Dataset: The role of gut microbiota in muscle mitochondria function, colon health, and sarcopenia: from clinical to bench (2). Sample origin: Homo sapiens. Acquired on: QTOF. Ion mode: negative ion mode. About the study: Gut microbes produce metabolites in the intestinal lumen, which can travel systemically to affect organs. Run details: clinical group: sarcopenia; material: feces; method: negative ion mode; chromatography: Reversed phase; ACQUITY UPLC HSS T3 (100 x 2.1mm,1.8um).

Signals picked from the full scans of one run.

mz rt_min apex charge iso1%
149.046 0.84 6.6e3 1 8
175.062 0.84 6.0e3 - -
323.098 0.84 4.7e3 1 15
383.119 0.84 4.3e3 1 15
174.041 0.84 4.1e3 - -
229.119 0.84 2.3e3 - -
135.031 0.84 2.2e3 - -
187.108 0.84 2.2e3 - -
359.075 0.85 8.9e3 1 13
213.124 0.85 6.3e3 - -
193.072 0.85 5.1e3 - -
161.045 0.85 4.7e3 - -
252.073 0.85 4.5e3 - -
133.015 0.85 4.2e3 - -
184.073 0.85 3.8e3 - -
128.036 0.85 3.5e3 - -
140.083 0.85 3.3e3 - -
221.067 0.85 3.1e3 - -
177.040 0.85 2.7e3 - -
115.004 0.85 2.3e3 - -
87.009 0.85 2.2e3 - -
128.071 0.85 1.9e3 - -
191.056 0.85 7.2e3 1 7
139.007 0.85 5.2e3 - -
110.985 0.85 4.6e3 - -
147.030 0.85 3.6e3 - -
181.017 0.85 2.5e3 - -
265.057 0.85 1.9e3 - -
204.087 0.85 1.9e3 - -
78.960 0.86 4.3e4 - -
188.056 0.86 5.0e3 - -
189.041 0.86 2.6e3 - -
222.044 0.87 1.3e4 1 10
386.093 0.87 5.3e3 1 16
201.025 0.89 4.0e3 1 21
217.003 0.90 4.5e3 - -
122.025 0.93 2.0e3 - -
133.051 0.99 4.4e3 - -
116.072 0.99 3.5e3 - -
139.051 1.00 1.7e4 1 6
95.062 1.00 5.7e3 - -
249.978 1.00 2.5e3 - -
980.013 1.00 2.1e3 1 23
152.083 1.00 4.8e3 - -
217.003 1.00 3.3e3 - -
110.073 1.00 2.8e3 - -
189.957 1.00 2.4e3 - -
263.097 1.03 1.1e5 1 8
147.068 1.03 2.6e4 1 6
233.086 1.03 1.5e4 1 13
281.107 1.04 4.1e3 - -
61.989 1.04 3.3e3 - -
389.088 1.05 5.0e3 1 15
548.145 1.11 2.2e3 1 18
78.035 1.12 6.5e3 - -
122.025 1.12 6.3e3 - -
111.020 1.12 3.0e3 - -
213.125 1.12 2.5e3 - -
135.031 1.13 1.1e4 - -
222.044 1.13 1.1e4 1 7
180.067 1.13 6.9e3 1 9
188.056 1.13 5.6e3 - -
252.074 1.13 5.0e3 - -
151.026 1.14 2.1e4 1 4
248.023 1.14 7.2e3 1 9
155.046 1.14 2.2e3 - -
161.045 1.17 2.9e3 - -
168.047 1.18 2.3e3 - -
191.056 1.19 3.4e3 - -
175.025 1.19 3.5e4 - -
157.014 1.19 1.4e4 1 6
87.045 1.19 3.6e3 - -
131.035 1.19 2.9e3 - -
130.088 1.20 2.1e4 1 5
159.066 1.21 4.2e3 - -
121.045 1.24 4.5e4 1 3
102.028 1.24 3.3e3 - -
77.055 1.24 9.2e3 1 6
245.909 1.24 3.7e3 - -
283.882 1.24 3.1e3 - -
281.886 1.24 3.0e3 - -
247.906 1.24 2.3e3 - -
117.020 1.25 4.0e3 - -
161.045 1.28 3.9e3 - -
176.035 1.29 3.2e3 1 14
267.073 1.29 5.4e3 1 11
96.961 1.42 5.5e4 - -
98.957 1.42 1.9e3 - -
103.040 1.44 3.4e3 - -
202.072 1.46 2.2e3 - -
284.125 1.48 4.8e3 - -
182.046 1.54 4.5e3 1 10
215.887 1.54 3.5e3 1 14
138.056 1.54 2.0e3 - -
253.861 1.55 1.9e3 - -
221.847 1.65 2.4e3 - -
131.035 1.72 6.3e3 1 6
87.045 1.73 4.7e3 - -
164.072 1.81 3.6e4 1 7
147.045 1.81 2.0e3 - -
143.071 1.82 2.6e4 1 6
165.042 1.85 3.7e3 - -
187.108 1.87 2.1e3 - -
201.124 1.89 2.4e3 - -
219.848 1.90 2.8e3 - -
141.868 1.96 4.3e3 - -
143.865 1.96 2.8e3 - -
87.045 2.03 2.5e3 - -
131.035 2.03 4.6e3 - -
259.130 2.04 2.4e3 1 15
218.104 2.05 5.0e5 1 7
437.214 2.05 1.1e5 1 12
281.099 2.05 1.5e4 1 10
306.991 2.05 1.1e4 1 13
342.968 2.05 1.0e4 1 12
88.041 2.05 8.7e3 - -
61.989 2.05 6.5e3 - -
254.080 2.05 4.5e3 1 13
459.195 2.05 3.7e3 1 16
271.014 2.05 3.7e3 1 19
303.080 2.05 2.9e3 1 13
490.124 2.05 2.9e3 1 29
382.938 2.05 2.4e3 1 12
332.095 2.05 2.3e3 1 12
338.052 2.05 2.2e3 - -
146.083 2.06 2.3e4 1 6
378.944 2.06 1.0e4 1 9
316.074 2.06 3.7e3 1 16
361.009 2.06 1.8e3 1 19
353.088 2.08 2.7e4 1 12
191.056 2.08 1.8e4 1 7
355.103 2.08 4.1e4 1 12
141.868 2.16 3.6e3 - -
321.181 2.18 6.1e3 - -
229.155 2.18 4.5e3 1 11
143.865 2.23 2.3e3 - -
161.082 2.27 5.0e3 1 9
156.013 2.32 3.5e3 - -
200.002 2.33 4.9e3 1 11
208.113 2.36 4.7e3 1 12
149.028 2.37 3.1e3 - -
117.056 2.38 4.9e4 1 3
125.874 2.38 4.1e3 - -
203.083 2.38 3.3e3 1 12
127.871 2.39 2.4e3 - -
145.051 2.41 3.8e3 - -
229.155 2.41 2.2e3 - -
198.033 2.43 3.5e3 1 15
181.050 2.49 1.5e4 1 8
478.073 2.49 1.2e4 1 17
135.046 2.49 1.9e3 - -
230.996 2.55 3.9e3 1 10
123.045 2.56 2.4e4 1 6
121.030 2.56 6.9e3 - -
291.900 2.56 4.4e3 1 9
325.860 2.56 2.0e3 - -
157.087 2.70 5.8e3 1 8
191.056 2.72 4.9e3 1 9
453.103 2.73 1.7e4 1 17
455.118 2.73 9.4e3 1 15
368.091 2.73 2.9e3 1 18
243.171 2.77 1.8e3 - -
161.082 2.79 4.9e3 - -
137.061 2.79 3.7e3 - -
181.050 2.79 3.2e3 1 14
486.256 2.84 3.1e3 1 22
440.182 2.84 2.5e3 1 24
138.056 2.86 2.6e3 - -
504.177 2.91 1.4e4 1 23
217.003 2.94 1.9e3 - -
243.171 3.01 2.6e3 - -
183.083 3.04 8.1e4 1 6
139.092 3.04 5.2e3 1 10
343.923 3.04 3.1e3 1 11
182.076 3.04 1.9e3 - -
181.051 3.07 2.1e4 1 8
501.270 3.07 1.7e4 1 22
135.046 3.07 1.2e4 1 7
305.915 3.07 5.0e3 1 11
564.264 3.07 3.2e3 1 30
341.890 3.07 2.1e3 - -
179.035 3.07 1.9e3 - -
343.888 3.07 1.9e3 - -
363.119 3.07 1.9e3 1 19
87.046 3.09 4.8e4 1 3
159.066 3.09 2.5e3 - -
367.103 3.09 2.4e3 1 14
107.051 3.11 3.6e4 1 6
160.842 3.11 1.2e4 - -
162.839 3.11 1.0e4 - -
301.071 3.11 4.0e3 1 19
325.069 3.11 3.9e3 1 16
106.043 3.11 2.6e3 - -
105.035 3.11 2.3e3 - -
151.040 3.12 1.3e5 1 5
311.881 3.12 1.7e4 1 7
121.029 3.12 6.0e3 1 13
315.875 3.12 4.2e3 1 8
202.109 3.12 2.4e3 - -
453.103 3.12 2.1e3 1 26
501.270 3.16 1.3e4 1 22
564.264 3.16 2.5e3 1 28
411.107 3.17 4.6e3 1 20
375.130 3.17 4.1e3 1 21
438.126 3.17 3.9e3 1 19
255.088 3.17 3.3e3 1 18
368.092 3.21 6.2e4 1 11
200.002 3.21 2.8e3 - -
245.013 3.23 5.1e3 1 11
499.254 3.23 2.8e3 1 25
236.056 3.24 1.9e3 - -
285.171 3.25 9.6e3 1 15
321.147 3.25 2.1e3 - -
305.069 3.26 5.2e3 1 12
499.253 3.31 2.2e3 1 27
131.072 3.35 3.1e4 1 5
85.066 3.35 4.1e3 - -
125.874 3.35 1.9e3 - -
377.135 3.37 8.9e3 1 22
345.108 3.38 2.6e3 1 19
257.129 3.38 1.9e3 - -
368.092 3.39 1.2e5 1 11
431.087 3.39 4.4e3 1 18
466.059 3.39 1.8e3 - -
200.002 3.40 5.3e3 1 9
458.002 3.40 1.8e4 1 9
432.980 3.40 9.5e3 1 13
430.983 3.40 7.7e3 1 11
461.997 3.40 4.4e3 1 11
395.007 3.40 2.6e3 - -
397.004 3.40 2.3e3 - -
455.027 3.40 2.0e3 - -
546.254 3.41 4.8e3 1 22
543.279 3.41 2.8e3 1 27
519.235 3.41 2.5e3 - -
131.071 3.44 2.3e4 1 6
85.066 3.44 2.9e3 - -
546.254 3.48 5.7e3 1 23
519.235 3.48 3.6e3 1 31
543.280 3.48 2.4e3 - -
209.046 3.53 1.9e3 - -
239.093 3.54 3.5e3 - -
285.100 3.55 8.7e4 1 9
321.075 3.55 1.1e4 1 15
61.989 3.55 6.0e3 - -
348.094 3.55 4.0e3 1 18
225.113 3.56 3.7e3 1 14
159.066 3.58 6.5e3 1 7
121.029 3.64 3.8e3 - -
145.087 3.65 2.8e3 1 10
165.056 3.67 2.5e4 1 6
321.145 3.67 6.5e3 1 18
259.145 3.67 1.9e3 - -
325.897 3.67 1.9e3 - -
357.122 3.68 2.3e3 - -
572.288 3.73 3.2e3 1 28
501.269 3.73 3.0e3 1 24
468.245 3.75 4.0e3 1 25
173.082 3.77 2.6e3 - -
165.056 3.80 2.4e4 1 8
147.046 3.80 2.8e3 - -
119.051 3.80 2.7e3 - -
289.920 3.80 1.9e3 - -
542.103 3.81 5.0e3 - -
125.874 3.81 1.9e3 - -
219.846 3.83 6.1e3 - -
221.844 3.83 3.8e3 - -
314.066 3.83 2.3e3 1 19
368.091 3.85 4.2e3 1 17
485.274 3.85 3.0e3 1 26
217.003 3.85 2.2e3 - -
325.897 3.94 2.7e4 1 7
197.808 3.94 1.4e4 - -
195.811 3.94 1.2e4 - -
455.982 3.94 3.6e3 1 23
250.033 3.94 3.2e3 1 12
165.056 3.94 9.9e5 1 7
331.119 3.94 1.6e5 1 13
121.066 3.94 1.2e5 1 5
119.051 3.94 3.6e4 1 6
106.043 3.94 1.8e4 1 6
160.842 3.94 1.2e4 - -
162.839 3.94 1.1e4 - -
329.103 3.94 8.4e3 1 16
353.100 3.94 7.4e3 1 16
199.805 3.94 6.9e3 - -
210.041 3.94 6.0e3 1 10
329.891 3.94 5.8e3 1 12
164.836 3.94 2.9e3 - -
535.127 3.94 2.3e3 1 33
432.059 3.94 2.2e3 - -
223.014 3.94 2.0e3 - -
368.052 3.96 1.5e4 1 18
248.092 3.97 2.8e3 - -
500.218 3.99 2.4e3 1 25
98.067 4.00 8.9e4 1 4
156.072 4.00 6.1e4 1 6
112.082 4.00 6.1e3 1 8
305.150 4.00 1.9e3 - -
155.065 4.01 1.9e3 - -
97.060 4.02 2.7e3 - -
485.274 4.03 3.0e3 1 28
204.067 4.08 6.7e4 1 7
220.061 4.08 1.2e4 1 8
158.061 4.08 6.8e3 1 13
144.045 4.08 6.0e3 1 9
288.054 4.08 4.4e3 - -
328.930 4.08 2.9e3 1 11
128.051 4.08 2.4e3 - -
249.051 4.08 2.0e3 - -
101.061 4.12 5.4e4 1 4
335.161 4.14 4.8e3 1 17
259.145 4.14 3.6e3 1 13
303.135 4.14 2.3e3 1 18
392.098 4.23 5.0e3 1 17
329.102 4.23 4.7e3 1 20
521.251 4.24 1.1e4 1 22
574.162 4.24 1.9e3 1 32
485.276 4.25 1.8e5 1 20
548.271 4.25 4.8e4 1 18
369.191 4.25 9.8e3 1 19
583.242 4.25 8.1e3 1 22
971.555 4.25 3.5e3 1 46
570.252 4.25 2.4e3 1 31
610.139 4.25 1.9e3 1 34
101.061 4.28 7.5e3 1 5
165.041 4.29 3.4e3 - -
289.905 4.29 2.4e3 1 19
165.072 4.33 2.0e4 1 9
121.082 4.33 1.4e4 1 7
217.003 4.35 2.7e3 - -
219.846 4.37 6.6e3 - -
221.843 4.38 4.1e3 - -
303.135 4.38 2.8e3 1 17
259.145 4.38 2.6e3 1 20
335.161 4.39 4.1e3 1 17
209.949 4.39 2.3e3 - -
241.073 4.40 1.0e5 1 9
157.087 4.40 2.6e3 - -
198.067 4.40 2.5e3 1 16
235.000 4.41 1.8e4 1 9
278.990 4.41 1.7e4 1 13
174.997 4.41 3.9e3 1 9
187.098 4.42 9.3e3 1 8
483.260 4.43 1.4e5 1 17
546.255 4.43 2.4e4 1 18
581.226 4.43 4.4e3 1 25
384.046 4.43 1.9e3 1 18
524.123 4.47 1.2e4 1 24
243.124 4.47 4.5e3 1 11
481.243 4.48 2.1e3 1 26
235.139 4.48 4.6e3 1 16
329.102 4.49 3.1e3 1 22
269.045 4.50 2.0e3 1 20
842.406 4.50 1.9e3 1 36
144.045 4.51 5.5e3 1 13
467.264 4.53 5.8e3 1 23
255.822 4.55 4.5e3 - -
197.808 4.56 9.1e3 - -
195.811 4.56 8.2e3 - -
257.819 4.58 4.8e3 - -
199.805 4.58 4.3e3 - -
347.161 4.58 1.9e4 1 16
349.175 4.58 3.0e3 1 22
159.102 4.59 4.6e3 1 12
315.135 4.59 3.4e3 1 16
410.156 4.59 2.0e3 1 24
91.056 4.61 1.5e5 1 4
317.151 4.61 9.8e4 1 11
380.146 4.61 7.9e3 1 20
135.046 4.61 4.6e3 1 9
353.127 4.61 3.0e3 1 21
382.067 4.61 2.7e3 1 19
293.079 4.61 2.5e3 1 19
295.886 4.62 1.9e3 - -
445.189 4.64 2.6e3 1 19
503.241 4.67 1.2e4 1 19
527.285 4.67 1.1e4 1 22
530.260 4.68 2.7e4 1 18
257.129 4.68 2.2e3 1 22
565.231 4.68 2.0e3 1 28
521.322 4.69 2.1e3 1 31
625.278 4.73 2.0e3 1 42
589.303 4.73 1.0e5 1 27
652.297 4.73 1.0e4 1 33
243.124 4.73 3.2e3 1 15
687.269 4.73 3.0e3 1 42
199.097 4.73 2.4e3 - -
317.150 4.74 5.6e4 1 12
380.146 4.74 1.6e4 1 16
907.458 4.74 3.7e3 1 51
353.127 4.75 2.3e3 1 24
484.208 4.75 2.2e3 1 25
465.248 4.78 2.2e3 1 24
417.157 4.79 2.1e3 1 21
319.166 4.81 9.4e3 1 16
382.161 4.81 1.8e3 - -
338.117 4.82 1.1e4 1 14
619.311 4.83 1.8e3 1 42
407.280 4.84 1.5e5 1 17
